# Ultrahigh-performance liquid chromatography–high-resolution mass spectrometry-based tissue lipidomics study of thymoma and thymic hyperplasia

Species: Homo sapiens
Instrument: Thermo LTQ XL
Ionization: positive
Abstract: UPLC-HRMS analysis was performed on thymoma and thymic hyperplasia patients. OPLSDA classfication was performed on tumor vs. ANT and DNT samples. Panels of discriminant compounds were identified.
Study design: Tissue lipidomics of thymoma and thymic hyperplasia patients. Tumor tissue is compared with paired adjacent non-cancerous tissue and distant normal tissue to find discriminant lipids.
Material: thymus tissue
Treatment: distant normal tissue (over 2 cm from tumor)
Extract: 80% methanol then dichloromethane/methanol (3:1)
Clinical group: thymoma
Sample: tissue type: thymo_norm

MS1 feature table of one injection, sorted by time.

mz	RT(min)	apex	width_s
820.582	7.24	3.3e3	8
758.471	7.25	1.7e4	6
760.546	7.25	1.7e4	10
785.614	7.25	1.2e4	14
784.652	7.25	7.8e3	13
198.632	7.25	7.6e3	9
122.125	7.25	6.7e3	21
783.067	7.25	5.9e3	4
785.516	7.25	4.5e3	8
785.533	7.25	4.2e3	10
937.602	7.25	4.0e3	9
940.541	7.25	3.7e3	12
784.549	7.27	2.2e4	11
784.624	7.27	1.8e4	6
759.625	7.27	1.6e4	6
630.507	7.27	6.6e3	11
784.674	7.27	4.6e3	12
784.486	7.27	4.1e3	9
784.497	7.27	3.3e3	9
758.685	7.28	1.2e4	6
837.542	7.28	7.1e3	15
700.570	7.28	6.5e3	14
759.546	7.30	2.2e4	5
196.148	7.30	5.4e3	13
900.550	7.30	5.2e3	13
539.521	7.30	4.3e3	11
180.080	7.30	4.2e3	25
196.399	7.30	3.3e3	9
690.505	7.32	1.6e4	10
806.564	7.33	1.2e4	14
658.539	7.33	4.3e3	9
178.037	7.33	4.3e3	9
784.692	7.33	3.5e3	12
682.360	7.33	3.5e3	53
784.710	7.33	3.3e3	6
654.329	7.35	3.2e3	36
792.586	7.37	1.1e4	11
784.659	7.37	5.6e3	11
758.604	7.38	1.6e4	5
784.629	7.40	9.5e3	15
656.522	7.40	4.9e3	17
766.536	7.42	5.7e4	11
431.382	7.42	4.7e3	21
684.554	7.42	4.6e3	21
637.478	7.42	3.9e3	10
818.601	7.43	5.8e3	14
784.520	7.43	4.2e3	7
325.219	7.43	3.9e3	58
129.102	7.43	3.3e3	25
854.571	7.45	5.4e3	9
748.584	7.45	3.6e3	13
811.601	7.49	1.8e4	30
544.455	7.49	1.2e4	37
460.267	7.49	1.0e4	59
196.742	7.50	6.9e3	12
531.349	7.50	5.1e3	57
798.598	7.52	7.4e3	13
810.598	7.54	4.8e4	15
494.564	7.54	1.9e4	12
167.012	7.54	1.1e4	96
123.091	7.54	5.7e3	14
812.602	7.54	5.6e3	11
112.050	7.54	4.6e3	5
146.172	7.54	3.4e3	16
464.371	7.54	3.2e3	29
437.344	7.56	1.2e4	42
100.511	7.56	7.5e3	6
524.501	7.56	7.4e3	10
932.618	7.56	6.4e3	11
824.613	7.56	3.3e3	17
146.117	7.58	3.5e3	57
880.588	7.59	1.4e4	15
957.525	7.59	3.3e3	10
530.345	7.61	1.6e4	60
150.112	7.61	8.4e3	29
196.746	7.61	6.3e3	9
545.458	7.61	3.6e3	36
356.351	7.61	3.3e3	36
430.406	7.63	1.2e4	43
113.070	7.63	7.8e3	66
572.486	7.65	1.3e4	37
331.339	7.65	4.8e3	40
188.127	7.65	3.2e3	32
717.588	7.67	7.2e4	12
638.605	7.67	1.0e4	12
784.558	7.67	3.9e3	4
429.404	7.72	7.5e4	36
436.341	7.72	6.8e4	59
738.502	7.72	6.2e3	10
575.480	7.72	4.6e3	6
639.608	7.72	3.6e3	13
762.525	7.74	1.5e4	17
516.423	7.74	1.0e4	38
196.742	7.74	5.3e3	6
246.242	7.74	3.4e3	72
716.492	7.74	3.3e3	6
710.570	7.76	5.7e4	10
682.538	7.76	3.4e4	11
143.154	7.79	7.2e3	22
812.540	7.81	1.1e4	19
